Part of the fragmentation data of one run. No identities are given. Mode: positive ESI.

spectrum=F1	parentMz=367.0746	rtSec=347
M/Z | Relative
95.049 | 4
102.925 | 4
152.062 | 9
153.068 | 8
168.057 | 6
212.961 | 4
215.022 | 5
226.080 | 4
251.047 | 7
327.079 | 100
328.082 | 27
349.060 | 6
364.064 | 7
365.136 | 13
$$$$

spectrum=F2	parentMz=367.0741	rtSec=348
M/Z | Relative
102.925 | 5
151.056 | 3
152.062 | 17
153.069 | 10
168.057 | 5
169.070 | 5
215.025 | 8
251.043 | 6
327.077 | 100
328.081 | 29
349.065 | 5
355.063 | 8
364.062 | 11
365.137 | 16
$$$$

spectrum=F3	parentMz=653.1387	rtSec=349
M/Z | Relative
152.065 | 5
153.069 | 4
215.023 | 11
216.028 | 4
227.198 | 5
228.094 | 9
229.099 | 7
233.034 | 19
234.040 | 4
251.048 | 12
327.078 | 100
327.132 | 4
328.080 | 24
329.087 | 4
$$$$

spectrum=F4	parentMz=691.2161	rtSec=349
M/Z | Relative
227.197 | 4
327.070 | 4
337.105 | 8
339.111 | 4
363.250 | 5
365.031 | 11
365.137 | 100
366.136 | 20
367.137 | 9
479.249 | 4
525.237 | 4
567.220 | 4
669.543 | 4
684.087 | 4
$$$$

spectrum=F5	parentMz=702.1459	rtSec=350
M/Z | Relative
223.155 | 9
227.204 | 13
228.198 | 18
329.092 | 10
329.186 | 10
349.068 | 12
351.101 | 9
371.217 | 12
375.256 | 13
376.066 | 100
377.065 | 16
378.062 | 16
379.053 | 9
700.441 | 9
$$$$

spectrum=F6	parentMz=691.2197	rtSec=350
M/Z | Relative
109.103 | 10
157.111 | 9
229.207 | 9
243.011 | 10
259.148 | 10
288.142 | 9
309.208 | 9
337.104 | 100
338.108 | 20
365.136 | 67
366.140 | 11
428.212 | 9
685.492 | 9
689.371 | 9
$$$$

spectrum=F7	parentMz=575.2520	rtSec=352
M/Z | Relative
117.075 | 13
133.083 | 12
220.101 | 11
233.084 | 11
235.132 | 12
306.129 | 12
311.702 | 13
313.271 | 100
314.272 | 21
337.119 | 18
365.138 | 24
455.851 | 12
527.211 | 13
555.321 | 12
$$$$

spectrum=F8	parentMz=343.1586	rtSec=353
M/Z | Relative
105.033 | 49
106.037 | 4
163.076 | 100
164.079 | 17
327.078 | 5
$$$$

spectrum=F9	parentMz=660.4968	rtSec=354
M/Z | Relative
133.086 | 8
177.111 | 11
185.193 | 9
199.135 | 6
221.133 | 6
365.141 | 27
366.128 | 9
434.899 | 7
503.298 | 6
504.305 | 7
643.462 | 34
644.472 | 12
655.474 | 7
660.491 | 100
$$$$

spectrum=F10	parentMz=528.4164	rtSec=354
M/Z | Relative
133.085 | 33
177.114 | 22
221.142 | 7
227.138 | 7
229.214 | 23
266.166 | 10
273.242 | 9
356.178 | 8
371.230 | 28
467.357 | 8
511.384 | 100
512.380 | 41
513.394 | 10
528.411 | 68
$$$$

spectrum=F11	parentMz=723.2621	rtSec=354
M/Z | Relative
114.102 | 9
196.097 | 12
247.207 | 8
364.195 | 8
365.138 | 10
381.108 | 100
382.112 | 22
383.108 | 18
385.269 | 82
386.275 | 9
429.122 | 8
453.211 | 9
492.064 | 9
700.229 | 8
$$$$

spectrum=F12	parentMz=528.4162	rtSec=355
M/Z | Relative
133.084 | 23
177.112 | 37
185.186 | 10
221.138 | 12
229.213 | 17
273.244 | 38
337.805 | 9
354.142 | 7
371.232 | 20
412.835 | 7
467.350 | 10
511.384 | 94
512.384 | 45
528.410 | 100
$$$$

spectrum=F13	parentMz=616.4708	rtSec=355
M/Z | Relative
133.089 | 38
177.107 | 36
229.218 | 23
309.198 | 39
362.274 | 24
365.136 | 26
398.206 | 31
461.233 | 24
562.953 | 25
599.437 | 100
600.436 | 26
610.939 | 32
611.427 | 28
611.460 | 33
$$$$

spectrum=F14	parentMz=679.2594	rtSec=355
M/Z | Relative
95.049 | 6
109.101 | 7
163.076 | 6
221.123 | 7
235.129 | 7
245.123 | 6
308.698 | 7
337.106 | 100
338.108 | 25
359.811 | 7
365.137 | 62
366.140 | 16
434.162 | 7
621.431 | 7
$$$$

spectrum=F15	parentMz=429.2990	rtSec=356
M/Z | Relative
138.088 | 11
174.993 | 7
182.113 | 11
190.135 | 7
196.091 | 7
211.150 | 7
233.146 | 7
277.173 | 7
348.174 | 9
349.169 | 8
359.144 | 7
405.167 | 10
410.138 | 7
429.293 | 100
$$$$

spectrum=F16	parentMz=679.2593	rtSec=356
M/Z | Relative
128.065 | 9
145.066 | 8
248.152 | 9
285.173 | 8
337.107 | 100
338.103 | 14
354.236 | 7
365.135 | 63
366.139 | 13
432.742 | 8
606.082 | 7
637.385 | 7
638.264 | 7
675.742 | 8
$$$$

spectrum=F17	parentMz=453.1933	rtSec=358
M/Z | Relative
125.983 | 8
149.070 | 10
157.086 | 8
192.878 | 9
193.117 | 8
259.190 | 8
279.188 | 9
293.211 | 12
317.193 | 20
334.230 | 10
437.336 | 12
448.163 | 8
451.084 | 9
453.187 | 100
$$$$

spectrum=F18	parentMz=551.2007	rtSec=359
M/Z | Relative
105.033 | 23
106.039 | 8
149.060 | 100
149.090 | 8
150.064 | 13
193.085 | 57
194.089 | 21
197.086 | 9
227.123 | 8
233.079 | 9
341.101 | 39
357.206 | 8
388.044 | 8
539.923 | 9
$$$$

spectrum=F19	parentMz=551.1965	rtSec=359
M/Z | Relative
105.032 | 27
106.035 | 11
149.059 | 100
150.063 | 11
151.065 | 4
163.078 | 7
193.086 | 52
194.090 | 8
195.101 | 4
225.051 | 4
295.068 | 4
341.102 | 13
526.997 | 6
544.911 | 6
$$$$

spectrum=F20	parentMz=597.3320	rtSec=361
M/Z | Relative
163.065 | 3
177.112 | 5
193.046 | 3
304.115 | 3
365.134 | 4
383.767 | 3
469.233 | 4
475.187 | 5
577.128 | 8
578.133 | 3
589.426 | 3
594.333 | 5
595.344 | 5
597.325 | 100
$$$$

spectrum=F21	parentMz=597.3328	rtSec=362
M/Z | Relative
105.035 | 100
109.072 | 50
163.071 | 67
221.140 | 50
234.188 | 57
275.055 | 50
309.278 | 78
362.130 | 50
371.213 | 50
425.216 | 72
427.101 | 78
427.197 | 57
445.117 | 67
475.195 | 76
$$$$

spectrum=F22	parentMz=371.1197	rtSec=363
M/Z | Relative
105.033 | 68
106.037 | 11
133.067 | 5
163.075 | 100
164.076 | 13
198.992 | 5
220.983 | 7
253.012 | 6
309.096 | 10
310.098 | 9
343.029 | 6
368.139 | 6
369.131 | 6
371.115 | 44
$$$$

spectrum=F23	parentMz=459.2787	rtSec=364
M/Z | Relative
105.034 | 10
135.081 | 31
136.083 | 9
173.095 | 12
191.107 | 100
192.110 | 13
193.113 | 10
253.146 | 14
309.206 | 19
310.055 | 8
310.204 | 9
323.167 | 26
338.050 | 8
414.081 | 15
$$$$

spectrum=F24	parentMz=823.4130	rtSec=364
M/Z | Relative
105.038 | 6
300.819 | 6
311.043 | 6
365.133 | 48
366.143 | 19
481.256 | 100
482.260 | 34
483.270 | 13
484.243 | 10
594.183 | 6
749.576 | 6
786.445 | 6
820.487 | 9
821.569 | 6
$$$$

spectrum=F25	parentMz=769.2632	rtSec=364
M/Z | Relative
105.034 | 22
149.134 | 9
163.075 | 11
191.147 | 9
197.014 | 19
210.160 | 8
267.097 | 10
323.077 | 16
351.207 | 11
365.141 | 9
427.106 | 100
428.111 | 17
429.121 | 10
445.118 | 34
$$$$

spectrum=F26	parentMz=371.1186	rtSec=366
M/Z | Relative
105.034 | 74
106.036 | 17
163.076 | 100
164.080 | 18
165.080 | 9
294.044 | 8
299.273 | 6
309.099 | 9
310.097 | 7
311.057 | 7
315.055 | 9
341.047 | 6
368.152 | 13
371.117 | 63
$$$$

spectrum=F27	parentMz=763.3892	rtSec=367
M/Z | Relative
146.983 | 7
163.075 | 3
321.147 | 4
365.136 | 18
366.142 | 3
421.233 | 100
422.235 | 19
423.235 | 4
435.084 | 5
436.093 | 3
437.085 | 5
$$$$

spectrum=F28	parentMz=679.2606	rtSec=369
M/Z | Relative
117.090 | 6
283.129 | 4
319.193 | 7
337.104 | 26
337.203 | 6
338.108 | 13
343.203 | 13
355.217 | 5
361.236 | 10
362.240 | 5
365.137 | 100
366.139 | 20
367.135 | 7
394.225 | 5
$$$$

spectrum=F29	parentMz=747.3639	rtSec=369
M/Z | Relative
181.102 | 6
337.098 | 10
341.192 | 15
365.135 | 6
385.295 | 6
403.284 | 6
404.295 | 7
447.169 | 6
499.291 | 6
620.270 | 7
661.279 | 8
726.974 | 6
730.323 | 7
747.355 | 100
$$$$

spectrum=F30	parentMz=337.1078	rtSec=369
M/Z | Relative
91.054 | 5
111.982 | 4
125.096 | 5
179.000 | 5
199.994 | 5
209.061 | 4
239.978 | 5
263.225 | 5
280.053 | 5
303.138 | 4
311.085 | 4
319.196 | 5
335.223 | 4
337.105 | 100
$$$$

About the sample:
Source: Homo sapiens
Mass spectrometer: maXis
Material: skin swab
Data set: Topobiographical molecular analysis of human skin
